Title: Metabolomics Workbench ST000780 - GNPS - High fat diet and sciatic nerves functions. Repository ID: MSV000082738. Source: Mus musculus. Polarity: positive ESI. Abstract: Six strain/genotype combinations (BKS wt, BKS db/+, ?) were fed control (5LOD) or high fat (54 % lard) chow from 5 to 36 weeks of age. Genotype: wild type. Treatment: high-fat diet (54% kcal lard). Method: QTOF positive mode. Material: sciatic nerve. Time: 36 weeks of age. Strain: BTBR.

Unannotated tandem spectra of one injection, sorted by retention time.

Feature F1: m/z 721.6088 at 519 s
721.605	100
59.062	16
606.551	11
661.497	3
184.074	2
580.522	2
703.702	1
323.230	1
703.674	1

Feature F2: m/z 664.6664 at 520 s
664.671	100
646.644	60
264.268	24
59.063	13
647.552	7
629.551	7
341.305	5
282.283	4
628.622	4
252.269	4
629.524	4
278.285	3
549.477	3

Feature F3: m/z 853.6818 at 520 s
844.679	100
845.680	90
712.633	49
184.072	18

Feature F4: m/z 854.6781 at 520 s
854.666	100
713.643	74
845.686	18
846.683	16
184.073	9
844.672	9
837.676	6
847.686	6
838.678	4
836.713	4
815.698	3
816.691	3
712.631	3

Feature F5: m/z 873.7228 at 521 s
838.712	100
856.724	56
815.699	50
676.659	32
184.074	26
658.649	25
688.630	13
185.076	6
694.670	4

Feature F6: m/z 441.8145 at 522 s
321.209	100
441.817	27
379.287	17
293.180	11
339.218	9

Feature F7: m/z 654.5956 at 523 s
619.567	100
654.602	48
355.322	38
339.289	29
353.305	15
341.305	13
637.574	7

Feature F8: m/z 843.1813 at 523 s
184.073	100
843.172	32
840.699	28
701.642	23
839.690	19
818.715	15
702.647	11
840.647	11
817.716	9
819.718	8
781.627	7
185.076	7
841.651	5
838.685	4
818.658	4

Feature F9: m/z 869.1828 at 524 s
866.659	100
844.678	97
867.663	89
845.685	73
184.073	66
869.180	43
809.590	27
807.586	19
683.597	17
684.598	14
808.585	13
833.600	13
685.596	12
709.608	9
663.616	8
834.605	7
710.610	5
661.608	5

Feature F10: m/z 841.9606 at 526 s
823.721	100
661.669	40
184.074	23
643.658	12
292.300	10
293.303	7
838.683	7
837.682	6
660.665	5
679.680	5
839.695	5
264.269	4
816.700	4

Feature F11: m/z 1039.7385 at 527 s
845.682	100
844.679	15
184.073	7

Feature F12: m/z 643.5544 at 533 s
608.565	100
341.303	64
342.307	64
607.565	20
610.184	13
610.375	11
609.605	9
610.560	8
626.578	8
609.973	8
606.622	6
267.268	5
268.271	4

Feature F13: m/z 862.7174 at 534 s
862.715	100
827.710	39
573.487	36
547.471	14
845.722	8
575.503	6
545.456	6
601.518	5
571.469	4
549.486	3
809.699	2
599.500	2
677.634	2
591.494	2

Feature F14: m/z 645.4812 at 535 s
610.575	100
609.573	13
343.312	11
342.309	10
608.568	9
344.315	5

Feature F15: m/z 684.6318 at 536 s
579.526	100
410.335	60
411.339	50
59.063	44
384.319	36
385.322	29
578.520	27
409.332	25
383.315	19
607.569	16
577.520	7

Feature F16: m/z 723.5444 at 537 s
723.544	100
663.524	40
323.226	29
59.062	6
341.237	4
379.251	3
706.504	2
604.533	2
397.259	2
603.521	2
425.351	2
423.341	2

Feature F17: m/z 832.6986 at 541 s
691.648	100
690.646	17
689.642	11
184.074	5
601.519	4

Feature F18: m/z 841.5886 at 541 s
647.557	100
841.585	80
217.019	63
184.074	62
823.718	23
691.651	20
839.002	5

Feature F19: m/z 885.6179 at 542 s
867.742	100
184.074	54
195.036	51
705.693	33
687.680	24
885.615	24
868.716	13
185.077	7
320.332	6
686.674	6
704.691	5
588.467	4

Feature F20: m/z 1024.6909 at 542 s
1024.677	100
830.661	61
689.643	57
195.035	9
989.841	5
989.799	5

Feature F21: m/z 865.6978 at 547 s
830.731	100
576.508	94
574.491	50
575.506	40
848.739	36
550.491	31
548.478	29
806.640	22
573.490	21
549.490	15
547.471	15
578.522	11
682.648	11
602.522	9
592.499	7
577.524	6
591.498	6
565.488	4

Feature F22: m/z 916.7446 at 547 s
858.695	100
881.757	21
601.519	13
184.074	8
617.514	8
899.769	8
619.529	6

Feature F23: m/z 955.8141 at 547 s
897.708	100
895.696	83
761.592	73
872.708	33
184.071	20
896.723	18
59.063	16
858.692	16
897.667	13
895.741	12
894.705	11
952.739	11
601.522	8
728.009	7
760.589	6
720.017	6
505.362	5
689.627	5

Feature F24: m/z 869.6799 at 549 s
866.661	100
844.672	78
184.073	66
810.607	16
865.709	12
851.745	9
807.590	9
686.609	8
858.694	7
835.611	6
683.581	5
711.625	4

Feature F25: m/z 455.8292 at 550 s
321.211	100
455.835	25
407.321	17
339.222	9

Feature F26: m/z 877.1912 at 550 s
873.711	100
184.073	95
858.690	91
872.709	90
859.698	81
877.201	53
185.078	28
691.652	28
186.078	22
836.613	14
690.642	14
874.711	14
689.646	14
841.727	14
835.610	13
711.629	12
697.597	12
821.594	9

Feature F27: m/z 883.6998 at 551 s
872.710	100
883.702	16
835.617	14
184.074	12
711.627	8
873.714	6

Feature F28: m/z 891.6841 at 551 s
891.687	100
856.746	63
576.506	20
574.491	17
602.522	17
874.755	12
575.503	10
600.509	9
573.490	8
601.517	8
590.454	8
504.346	7
872.706	7
599.501	4
689.645	4
707.502	4
578.521	3
838.742	3

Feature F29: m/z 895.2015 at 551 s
835.618	100
711.626	72
836.623	36
895.196	35
689.643	27
712.627	26
146.982	10
690.647	8
872.707	6
873.715	5
184.074	4

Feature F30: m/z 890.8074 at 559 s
855.745	100
601.521	54
573.489	46
575.503	34
591.499	25
603.535	24
599.505	21
577.518	17
873.754	16
837.734	9
617.513	8
593.509	5
619.525	5
261.222	5

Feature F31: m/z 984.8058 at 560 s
984.813	100
427.306	18
584.562	15
949.827	10
566.548	8
967.831	7
523.469	6
612.588	5
790.638	4
313.277	3
401.291	3
549.490	3
966.809	2
391.283	2
265.253	2
966.848	2
285.247	2
373.278	2

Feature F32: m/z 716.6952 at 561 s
716.690	100
59.062	36
339.293	8
575.519	6
378.281	5
575.500	4
601.518	3
699.584	2

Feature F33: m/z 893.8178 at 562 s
858.760	100
876.770	64
578.521	64
576.504	58
602.521	35
577.518	34
575.501	32
620.531	28
604.537	26
594.512	16
601.519	16
619.527	13
603.533	12
593.514	8
339.292	7
313.274	6
340.293	4

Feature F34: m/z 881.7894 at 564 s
872.710	100
873.713	90
184.073	16

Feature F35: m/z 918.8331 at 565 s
883.774	100
603.534	86
601.519	75
901.785	49
619.528	49
339.290	17
617.515	5
337.274	5
621.544	4

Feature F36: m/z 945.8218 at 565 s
945.811	100
570.334	15
910.793	14
887.728	9
569.332	7
602.523	7
928.799	7
359.316	6
646.551	4
601.519	4
928.644	3
483.385	3
341.307	3
360.320	2
645.543	2
484.392	2
858.698	2
554.299	2

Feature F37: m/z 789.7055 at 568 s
602.521	100
492.412	89
574.491	75
491.409	57
184.073	47
490.397	44
772.654	44
518.429	39
600.507	38
489.393	30
573.489	29
601.519	28
548.475	22
517.426	19
576.507	14
494.425	14
546.459	11
547.473	11

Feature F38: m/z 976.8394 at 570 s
976.853	100
894.688	75
835.617	9
782.569	5
711.618	3

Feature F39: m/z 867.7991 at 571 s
578.522	100
576.507	44
577.519	37
550.491	29
850.757	25
575.503	22
832.745	21
549.491	18
808.592	8
552.509	7
593.508	7
594.509	6
684.596	4
551.505	4

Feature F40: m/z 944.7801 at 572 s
886.724	100
909.790	27
599.503	13
799.665	10
601.519	9
491.373	8
184.073	7
781.635	6
627.532	6
569.333	6
629.550	5
501.392	5
927.797	5

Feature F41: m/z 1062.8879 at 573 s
1044.881	100
1062.883	69
618.582	12
600.571	6
620.597	6
427.306	5

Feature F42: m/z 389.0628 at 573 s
195.036	100
116.968	29
371.055	19
389.066	5

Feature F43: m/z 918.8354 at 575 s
883.775	100
601.519	77
603.534	73
619.526	62
618.516	23
901.780	23
605.545	15
599.503	13
617.509	10
621.536	10
604.538	8
620.532	7
602.520	7
865.764	7

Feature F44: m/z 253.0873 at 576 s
195.036	100
116.969	66
59.063	41
253.089	9
134.978	6

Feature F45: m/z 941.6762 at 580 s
195.036	100
941.683	83
747.594	6
906.759	6
116.967	5

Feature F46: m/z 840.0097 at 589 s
579.523	100
507.444	90
578.525	82
580.540	79
545.461	53
505.427	52
573.498	47
822.720	47
580.514	47
533.449	44
549.509	38
780.630	36
599.512	36
566.538	35
601.524	28
762.511	27
552.501	26
587.499	24

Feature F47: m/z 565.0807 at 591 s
371.055	100
195.035	30
329.006	14
565.087	7
310.998	5

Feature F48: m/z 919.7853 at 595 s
620.532	100
574.488	70
902.777	68
604.538	64
619.529	50
573.486	41
603.534	35
602.519	32
618.517	22
622.490	22
884.775	22
648.505	18
601.519	13
606.555	12
617.513	12
598.492	11
600.505	10
621.485	9

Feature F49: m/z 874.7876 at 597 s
689.643	100
184.073	81
185.076	16
100.113	6
186.078	6

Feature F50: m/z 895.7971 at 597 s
598.490	100
878.729	86
600.506	83
597.488	61
599.503	49
596.476	17
574.491	15
860.721	11
602.521	9
595.472	8
573.487	8
261.221	7
624.505	6
337.275	6
892.881	5
601.518	5

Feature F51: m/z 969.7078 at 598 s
195.036	100
969.710	78
624.500	9
952.761	6
909.713	6
116.969	4
623.486	4

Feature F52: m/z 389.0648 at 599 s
195.037	100
116.969	31
371.055	15
134.978	4
389.066	4

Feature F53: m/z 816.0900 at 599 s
184.073	100
516.514	9
798.747	5
798.788	5
185.077	5
797.683	5

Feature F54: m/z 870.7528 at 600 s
573.483	100
599.498	95
853.721	78
870.747	52
571.470	22
575.496	17
835.714	13
263.237	12
601.511	10
575.055	8
337.274	8
311.258	6
867.959	6
245.226	5
237.221	5
261.221	4

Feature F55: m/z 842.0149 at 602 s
184.072	100
575.507	97
569.450	60
545.471	53
842.019	51
184.085	35
599.499	31
574.494	24
601.535	19
233.203	15
573.486	15
827.678	15
577.520	12
569.464	12
825.679	7
630.016	6
597.492	6
573.513	6

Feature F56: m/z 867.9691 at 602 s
849.697	100
850.703	31
601.523	28
571.470	23
552.503	21
597.462	20
570.454	18
569.455	17
573.488	14
684.614	13
599.492	12
850.749	12
572.481	10
849.740	10
833.694	9
600.503	8
599.537	8
579.522	8

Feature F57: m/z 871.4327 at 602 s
573.484	100
599.500	88
574.487	69
600.504	63
854.727	62
575.501	27
576.504	26
572.475	25
571.471	25
853.725	22
602.521	16
598.491	14
601.519	13
597.487	12
836.720	10
263.238	9
337.275	6
261.222	5

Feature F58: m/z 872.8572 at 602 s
575.491	100
574.487	96
855.730	92
601.507	88
600.504	82
573.483	65
599.499	45
577.508	31
576.505	31
572.475	27
603.524	18
602.522	15
837.721	15
598.490	14
184.074	13
571.471	8
869.959	8
263.237	7

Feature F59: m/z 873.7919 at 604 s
575.494	100
576.499	91
856.736	88
574.488	68
601.508	58
602.513	58
600.502	53
577.508	36
599.494	35
573.480	33
184.073	29
578.511	29
598.490	14
603.523	13
604.527	12
572.472	11
838.724	11
870.953	6

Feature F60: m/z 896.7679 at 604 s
879.734	100
599.496	87
896.760	51
597.481	50
601.510	41
861.727	19
263.236	13
337.272	12
261.221	10
893.892	8
601.294	7
600.529	6
600.896	6
245.225	6
617.510	5
525.463	5
601.102	5
319.262	5

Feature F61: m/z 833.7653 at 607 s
562.492	100
536.475	93
574.490	78
576.505	70
560.474	52
535.471	52
561.488	52
548.473	45
588.505	38
573.487	34
534.458	31
816.713	29
575.503	29
559.472	25
547.469	21
533.457	18
590.523	13
564.505	13

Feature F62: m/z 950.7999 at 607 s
950.798	100
493.385	19
603.534	16
509.382	8
774.658	3
605.546	3
491.378	3
465.396	2
619.530	2
463.378	2
763.671	2
792.664	2
679.574	2
495.406	1
791.652	1
773.625	1
602.525	1
601.511	1

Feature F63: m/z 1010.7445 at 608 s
816.659	100
195.036	67
1010.756	46
852.710	24
951.682	19
816.712	14
184.073	12
196.039	10
951.701	5
851.722	4
815.691	4

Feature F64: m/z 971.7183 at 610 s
195.037	100
911.711	22
872.710	17
889.737	10
846.559	8
872.748	7
911.763	7
936.681	6
625.527	6
901.724	5
575.504	5
547.469	5
116.969	5
889.701	5
912.709	5
929.770	5
623.504	5
573.486	4

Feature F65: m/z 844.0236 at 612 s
184.075	100
573.486	49
547.466	40
571.474	32
575.510	25
827.714	17
659.625	14
577.515	12
829.708	8
577.494	7
576.525	7
549.505	7
545.465	7
576.499	5
573.510	5
86.099	4

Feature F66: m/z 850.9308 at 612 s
577.507	100
576.498	90
578.512	83
551.491	69
552.498	68
579.516	54
550.485	50
575.494	48
553.500	38
549.477	28
833.741	27
604.528	25
605.531	20
574.493	18
603.523	13
548.476	10
848.034	5
602.523	5

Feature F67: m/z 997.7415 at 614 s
195.036	100
997.740	86
937.726	15
938.731	9
980.661	6
116.970	6

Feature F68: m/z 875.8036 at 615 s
577.509	100
576.503	87
578.513	80
602.516	65
858.752	62
575.496	57
601.510	56
603.526	44
604.529	39
600.506	26
574.491	25
840.739	7
579.524	7
573.486	6
599.501	6
872.969	5
580.527	5

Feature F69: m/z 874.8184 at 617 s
577.509	100
576.505	95
601.510	80
575.497	80
857.748	72
600.506	62
603.524	52
574.490	51
602.522	43
599.503	18
573.487	17
579.525	16
578.521	15
839.740	9
871.969	6
605.541	5
263.237	5
604.536	4

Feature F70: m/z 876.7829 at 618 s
876.781	100
577.507	18
578.512	17
576.501	12
859.757	12
579.518	12
603.518	12
602.515	11
601.509	7
575.495	6
604.528	5
605.532	4
574.489	2
600.505	2
580.527	2
691.648	2
841.740	1
581.527	1

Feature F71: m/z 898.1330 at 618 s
601.515	100
599.500	88
881.757	59
603.532	22
863.746	7
263.237	5

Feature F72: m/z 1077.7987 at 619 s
1077.787	100
195.036	98
196.039	22
795.686	7
1059.940	6
116.968	5
601.515	4

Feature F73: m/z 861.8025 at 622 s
564.506	100
576.507	83
588.505	76
562.489	73
575.500	54
602.522	53
563.503	49
590.519	39
561.488	36
587.502	34
844.750	25
601.519	21
574.492	21
577.512	20
603.532	16
549.482	16
589.517	14
551.501	13

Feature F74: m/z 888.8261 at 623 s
589.511	100
591.523	96
590.522	88
603.523	84
602.522	67
588.505	63
871.765	56
601.515	48
600.508	21
587.506	17
593.539	8
599.504	7
575.503	7
853.753	5
592.538	5
605.537	5
